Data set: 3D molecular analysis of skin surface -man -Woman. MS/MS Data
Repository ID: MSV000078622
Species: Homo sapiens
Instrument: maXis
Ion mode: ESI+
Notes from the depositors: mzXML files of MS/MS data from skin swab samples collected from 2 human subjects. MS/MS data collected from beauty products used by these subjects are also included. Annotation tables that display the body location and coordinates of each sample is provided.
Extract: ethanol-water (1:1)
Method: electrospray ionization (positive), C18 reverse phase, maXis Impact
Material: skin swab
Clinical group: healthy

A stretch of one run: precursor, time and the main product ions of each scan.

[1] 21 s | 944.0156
148.065   800, 156.082   455, 189.071   636, 250.935   781, 284.869   727, 325.090   455, 327.073   727, 365.096   800, 390.951   1000, 421.899   781, 436.032   654, 497.930   545, 501.824   691, 602.045   691, 617.856   382, 641.007   636, 652.857   673, 657.855   673, 669.065   491, 702.912   836, 737.897   418, 751.026   564

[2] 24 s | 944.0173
216.008   628, 240.065   745, 285.104   745, 309.006   608, 325.089   784, 327.116   883, 331.026   628, 485.138   843, 523.805   510, 549.911   628, 562.692   1000, 582.132   588, 632.914   628, 687.797   628, 687.985   353, 694.934   706, 755.902   922, 766.477   628, 814.019   981, 897.138   373, 913.665   530, 921.418   647

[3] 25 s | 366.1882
99.989   1000, 111.072   966, 198.184   203, 209.079   695, 219.016   576, 221.100   593, 234.956   847, 238.001   712, 277.146   796, 283.128   424, 284.177   373, 303.226   474, 338.172   373, 346.045   491, 346.156   779, 352.117   830, 363.413   728

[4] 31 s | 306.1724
130.051   298, 142.061   355, 144.108   444, 147.073   1000, 148.081   427, 157.060   395, 170.913   258, 175.070   750, 176.069   250, 177.008   242, 201.007   419, 203.038   202, 205.104   516, 214.125   314, 219.134   347, 259.071   323, 288.153   290, 288.180   282, 288.900   347

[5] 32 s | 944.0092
236.982   729, 353.137   576, 384.836   746, 427.920   864, 462.882   729, 475.981   1000, 541.793   475, 556.478   458, 565.869   610, 588.845   542, 675.964   407, 686.952   797, 715.961   780, 755.098   695, 758.471   322, 762.109   491, 781.765   475, 835.601   525, 838.918   712, 845.206   593, 897.460   424, 919.594   644

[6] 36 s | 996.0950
299.929   255, 309.916   178, 321.936   268, 390.883   312, 394.113   229, 403.819   255, 433.956   140, 473.783   242, 520.027   306, 565.973   166, 572.797   166, 597.925   140, 613.855   287, 631.839   198, 657.976   204, 677.970   229, 762.516   153, 825.958   229, 922.003   1000, 923.189   242, 927.166   242, 944.987   217

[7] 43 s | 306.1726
99.054   442, 132.097   389, 133.057   305, 147.077   853, 157.063   421, 169.022   358, 173.127   337, 175.073   1000, 177.159   505, 191.019   305, 191.145   484, 207.050   421, 219.134   547, 225.101   379, 230.016   474, 233.153   358, 246.988   516, 248.061   474, 249.147   389, 262.115   453, 263.073   389, 271.172   337

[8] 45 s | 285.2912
111.076   722, 113.135   500, 121.061   528, 131.001   583, 132.072   639, 154.873   625, 167.110   583, 175.916   708, 180.975   680, 185.010   889, 194.950   500, 195.070   666, 205.199   736, 228.130   430, 241.013   722, 243.985   847, 253.067   652, 265.033   625, 265.253   1000, 276.974   583, 283.175   347, 283.255   597

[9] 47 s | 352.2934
113.072   1000, 124.111   895, 142.125   641, 160.141   776, 202.095   791, 218.175   656, 224.019   537, 278.981   418, 309.153   671, 316.899   448, 329.142   641, 350.014   567, 352.295   522

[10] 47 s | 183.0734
121.085   353, 125.061   273, 128.957   187, 135.117   280, 136.076   447, 139.095   327, 141.007   313, 141.962   1000, 143.962   173, 146.114   240, 146.996   220, 155.104   227, 161.971   320, 165.058   247, 167.033   80, 181.064   293, 181.133   227

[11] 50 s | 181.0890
97.969   471, 110.072   479, 137.081   336, 137.165   160, 139.963   361, 141.960   1000, 147.028   479, 147.172   437, 151.012   84, 155.108   302, 163.943   227, 179.116   428

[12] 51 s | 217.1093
100.041   404, 115.125   666, 121.985   719, 129.129   1000, 141.177   579, 149.132   158, 155.039   614, 174.991   860, 183.789   368, 188.054   824, 194.939   509, 196.989   964, 198.952   596, 199.126   877, 211.909   263, 212.802   579, 215.092   930

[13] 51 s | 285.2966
84.892   921, 107.092   784, 109.064   1000, 131.994   941, 134.907   823, 161.074   392, 161.180   921, 187.814   1000, 187.973   490, 206.200   627, 211.107   686, 227.097   333, 227.199   863, 229.204   941, 244.233   745, 265.137   882, 267.156   804, 267.263   882, 267.921   960

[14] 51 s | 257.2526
111.116   266, 133.103   486, 136.119   449, 141.031   468, 141.890   404, 163.141   376, 167.064   422, 174.991   395, 179.186   275, 182.160   376, 193.038   422, 193.073   303, 195.061   358, 195.100   459, 200.770   440, 212.109   266, 216.008   468, 225.152   266, 238.102   385, 239.150   376, 243.084   293, 257.249   1000

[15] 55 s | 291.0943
128.048   390, 134.083   439, 139.943   537, 142.120   171, 147.047   549, 159.084   476, 160.080   817, 160.133   1000, 161.063   756, 171.934   500, 218.092   415, 227.022   378, 231.137   476, 246.206   305, 249.972   415, 273.214   500, 275.092   342, 289.208   463

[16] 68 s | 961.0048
128.977   98, 401.021   608, 535.907   843, 583.871   373, 663.813   824, 666.888   882, 746.025   804, 767.287   686, 786.993   510, 798.592   98, 816.644   196, 833.065   686, 841.426   804, 866.180   510, 868.695   333, 872.911   804, 876.443   1000, 959.054   784

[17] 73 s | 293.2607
98.096   410, 111.085   821, 160.136   1000, 206.867   615, 212.889   641, 216.046   692, 222.125   564, 227.962   654, 235.175   423, 250.944   410, 251.032   474, 251.963   513, 259.031   346, 269.216   513, 273.221   397, 276.970   679, 277.113   641, 278.121   410, 285.023   731, 290.770   436, 291.130   359, 291.215   564

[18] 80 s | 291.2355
90.937   57, 140.108   602, 146.114   545, 160.134   1000, 175.043   477, 243.037   455, 251.032   580, 267.172   91, 273.105   534, 273.224   330, 289.292   295

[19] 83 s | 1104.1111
181.082   474, 183.103   1000, 184.099   168, 341.841   53, 383.081   263, 605.814   474, 620.791   284, 621.897   200, 625.048   358, 684.965   368, 793.829   463, 826.827   316, 848.860   263, 888.877   400, 921.984   263, 944.974   432, 954.523   284, 1016.167   358, 1026.955   389

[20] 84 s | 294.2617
93.071   294, 142.125   569, 143.108   255, 160.134   1000, 161.139   137, 165.064   190, 181.084   209, 182.071   340, 183.099   542, 183.134   275, 184.104   294, 185.056   111, 191.151   209, 200.849   91, 223.046   235, 235.062   203, 247.100   229, 251.098   261, 252.870   98, 278.124   307, 279.230   72

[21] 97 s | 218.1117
107.137   627, 108.081   712, 117.093   695, 125.971   1000, 143.085   542, 149.013   949, 154.997   797, 183.101   763, 193.004   763

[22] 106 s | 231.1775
97.066   404, 114.094   455, 116.069   960, 122.066   495, 134.108   424, 144.962   990, 150.933   485, 151.078   465, 161.964   515, 167.067   566, 168.074   1000, 169.115   546, 170.048   515, 173.077   515, 187.125   424, 188.117   495, 190.956   606, 203.049   414, 207.982   505, 211.136   515, 229.066   414, 229.152   566

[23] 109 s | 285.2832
144.022   262, 145.048   377, 152.070   262, 173.064   385, 199.177   262, 209.195   271, 213.186   295, 215.195   369, 223.096   279, 225.074   303, 226.225   369, 243.165   328, 244.234   295, 247.138   361, 253.057   213, 260.928   262, 265.146   254, 265.257   287, 267.133   271, 283.148   828, 283.172   320, 285.280   1000

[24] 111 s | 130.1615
99.514   637, 100.509   637, 113.966   736, 130.159   1000

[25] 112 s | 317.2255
102.092   406, 115.050   719, 125.057   469, 132.104   625, 133.027   281, 175.091   656, 183.034   500, 190.121   672, 198.131   328, 216.117   859, 223.049   391, 223.096   797, 236.872   688, 255.126   500, 256.262   672, 280.352   203, 283.165   813, 297.144   1000, 299.154   438, 309.384   297, 315.146   735, 315.229   641

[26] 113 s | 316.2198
93.115   781, 145.115   594, 149.054   844, 185.148   547, 202.871   625, 207.027   1000, 220.110   500, 220.187   438, 223.105   812, 245.024   812, 261.243   641, 273.050   812, 300.154   453, 300.195   1000, 301.075   610, 314.076   531, 314.103   594, 314.273   266

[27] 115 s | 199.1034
99.044   375, 121.063   365, 128.950   438, 139.071   302, 142.046   521, 144.881   94, 153.100   500, 159.047   469, 180.173   625, 183.100   1000, 197.087   521, 197.121   427

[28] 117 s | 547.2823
183.083   741, 197.093   1000, 223.093   690, 240.991   759, 303.826   673, 324.082   673, 337.996   759, 343.020   690, 370.170   673, 387.166   690, 412.253   724, 413.268   810, 452.981   810, 486.968   948, 508.999   845, 524.689   879, 525.765   724, 526.518   724, 527.153   673, 534.738   879, 539.567   673, 541.594   879

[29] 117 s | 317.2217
99.046   721, 130.101   677, 158.921   530, 159.070   750, 170.981   853, 176.098   750, 188.052   515, 188.071   721, 197.073   618, 197.185   1000, 216.125   618, 227.007   574, 261.118   530, 262.012   662, 264.295   780, 267.120   500, 275.033   721, 283.075   632, 297.045   647, 299.185   559, 301.209   794, 315.189   574

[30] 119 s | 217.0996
97.111   211, 103.926   130, 125.055   178, 132.083   216, 137.095   308, 143.075   236, 144.080   1000, 165.091   231, 170.983   144, 174.985   135, 183.023   279, 183.101   634, 184.105   236, 193.004   260, 195.045   236, 199.129   197, 201.114   255, 215.093   159
